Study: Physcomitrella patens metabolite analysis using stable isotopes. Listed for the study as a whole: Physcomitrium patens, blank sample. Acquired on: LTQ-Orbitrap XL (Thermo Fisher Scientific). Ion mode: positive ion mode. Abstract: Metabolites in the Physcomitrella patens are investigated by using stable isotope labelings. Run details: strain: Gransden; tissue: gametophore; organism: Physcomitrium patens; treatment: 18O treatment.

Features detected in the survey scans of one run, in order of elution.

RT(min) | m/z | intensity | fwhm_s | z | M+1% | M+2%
6.88 | 148.060 | 4.2e5 | 13 | - | - | -
6.88 | 161.092 | 4.0e5 | 6 | - | - | -
6.88 | 476.126 | 3.5e5 | 9 | 2 | 41 | -
6.88 | 233.113 | 3.5e5 | 8 | - | - | -
6.88 | 130.086 | 3.5e5 | 8 | - | - | -
6.88 | 138.084 | 3.4e5 | 11 | - | - | -
6.88 | 217.118 | 3.4e5 | 8 | - | - | -
6.88 | 613.160 | 3.2e5 | 9 | 1 | 19 | -
6.88 | 399.125 | 3.2e5 | 11 | - | - | -
6.88 | 664.117 | 3.1e5 | 9 | - | - | -
6.88 | 351.122 | 3.0e5 | 6 | - | - | -
6.88 | 384.150 | 3.0e5 | 8 | - | - | -
6.88 | 197.113 | 2.9e5 | 8 | - | - | -
6.88 | 266.096 | 2.9e5 | 6 | - | - | -
6.88 | 254.160 | 2.7e5 | 6 | - | - | -
6.88 | 218.102 | 2.7e5 | 8 | - | - | -
6.88 | 220.118 | 2.5e5 | 8 | - | - | -
6.88 | 666.283 | 2.4e5 | 11 | - | - | -
6.88 | 486.138 | 2.2e5 | 6 | - | - | -
6.88 | 360.140 | 2.0e5 | 12 | - | - | -
6.88 | 645.169 | 2.0e5 | 5 | - | - | -
6.88 | 499.177 | 2.0e5 | 5 | - | - | -
6.88 | 162.076 | 1.9e5 | 6 | - | - | -
6.88 | 359.248 | 1.9e5 | 6 | - | - | -
6.88 | 299.134 | 1.8e5 | 15 | - | - | -
6.88 | 372.132 | 1.7e5 | 6 | - | - | -
6.88 | 125.043 | 1.7e5 | 6 | - | - | -
6.88 | 295.102 | 1.6e5 | 18 | - | - | -
6.88 | 205.082 | 1.6e5 | 16 | - | - | -
6.88 | 406.146 | 1.5e5 | 9 | - | - | -
6.88 | 477.129 | 1.5e5 | 8 | - | - | -
6.88 | 243.061 | 1.5e5 | 9 | - | - | -
6.88 | 119.070 | 1.4e5 | 11 | - | - | -
6.88 | 724.152 | 1.4e5 | 5 | - | - | -
6.88 | 188.635 | 1.4e5 | 15 | - | - | -
6.88 | 681.209 | 1.4e5 | 9 | - | - | -
6.88 | 188.621 | 1.4e5 | 15 | - | - | -
6.88 | 188.625 | 1.4e5 | 15 | - | - | -
6.88 | 351.078 | 1.4e5 | 11 | - | - | -
6.88 | 188.629 | 1.3e5 | 15 | - | - | -
6.88 | 188.614 | 1.3e5 | 16 | - | - | -
6.88 | 188.632 | 1.3e5 | 17 | - | - | -
6.88 | 189.134 | 1.2e5 | 11 | - | - | -
6.88 | 637.218 | 1.2e5 | 13 | - | - | -
6.88 | 188.617 | 1.2e5 | 16 | - | - | -
6.91 | 794.257 | 7.8e5 | 6 | 1 | 29 | 33
6.91 | 798.288 | 5.3e5 | 8 | 1 | 29 | 41
6.91 | 430.192 | 5.3e5 | 6 | - | - | -
6.91 | 170.081 | 4.3e5 | 9 | - | - | -
6.91 | 207.005 | 3.8e5 | 9 | - | - | -
6.91 | 414.197 | 3.8e5 | 8 | - | - | -
6.91 | 379.081 | 3.5e5 | 9 | - | - | -
6.91 | 263.087 | 2.9e5 | 11 | - | - | -
6.91 | 342.140 | 2.9e5 | 6 | - | - | -
6.91 | 618.225 | 2.7e5 | 8 | - | - | -
6.91 | 416.213 | 2.6e5 | 11 | - | - | -
6.91 | 534.149 | 2.5e5 | 13 | - | - | -
6.91 | 202.180 | 2.5e5 | 6 | - | - | -
6.91 | 118.089 | 2.2e5 | 8 | - | - | -
6.91 | 382.134 | 2.2e5 | 9 | - | - | -
6.91 | 400.181 | 2.2e5 | 5 | - | - | -
6.91 | 619.219 | 2.0e5 | 13 | - | - | -
6.91 | 396.150 | 2.0e5 | 8 | - | - | -
6.91 | 746.249 | 1.7e5 | 9 | - | - | -
6.91 | 247.129 | 1.6e5 | 9 | - | - | -
6.91 | 356.155 | 1.4e5 | 10 | - | - | -
6.91 | 651.227 | 1.3e5 | 13 | 1 | 52 | -
6.91 | 551.176 | 1.2e5 | 21 | - | - | -
6.91 | 357.116 | 1.2e5 | 29 | - | - | -
6.94 | 274.176 | 7.3e5 | 9 | - | - | -
6.94 | 188.092 | 1.8e5 | 13 | - | - | -
6.94 | 478.142 | 1.8e5 | 13 | 2 | 43 | -
6.94 | 268.104 | 1.6e5 | 10 | - | - | -
6.96 | 715.133 | 3.9e5 | 14 | - | - | -
6.96 | 802.319 | 1.9e5 | 10 | - | - | -
6.96 | 515.147 | 1.6e5 | 20 | - | - | -
6.99 | 698.235 | 6.5e5 | 27 | - | - | -
6.99 | 358.123 | 5.2e5 | 32 | - | - | -
6.99 | 196.141 | 4.3e5 | 11 | 2 | 14 | -
6.99 | 177.647 | 4.2e5 | 12 | 2 | 16 | -
6.99 | 357.122 | 4.1e5 | 34 | - | - | -
6.99 | 155.136 | 2.8e5 | 15 | 2 | 21 | -
6.99 | 357.180 | 2.3e5 | 10 | 2 | 24 | -
6.99 | 158.154 | 2.1e5 | 10 | - | - | -
6.99 | 694.222 | 2.1e5 | 10 | 1 | 32 | 28
6.99 | 172.060 | 1.7e5 | 10 | - | - | -
6.99 | 178.130 | 1.3e5 | 8 | - | - | -
6.99 | 267.145 | 1.2e5 | 10 | - | - | -
7.02 | 292.133 | 8.4e5 | 13 | 1 | 10 | -
7.02 | 375.267 | 5.8e5 | 15 | 1 | 19 | -
7.02 | 356.178 | 3.9e5 | 13 | 2 | 41 | -
7.02 | 328.103 | 3.4e5 | 13 | 1 | 19 | -
7.02 | 719.165 | 3.2e5 | 26 | 1 | 25 | 30
7.02 | 171.131 | 3.1e5 | 22 | 2 | 19 | -
7.02 | 188.133 | 2.3e5 | 12 | - | - | -
7.02 | 367.081 | 1.8e5 | 13 | - | - | -
7.02 | 414.124 | 1.5e5 | 27 | - | - | -
7.02 | 215.139 | 1.3e5 | 28 | - | - | -
7.04 | 276.101 | 3.8e5 | 19 | - | - | -
7.07 | 358.193 | 2.0e5 | 13 | 2 | 49 | -
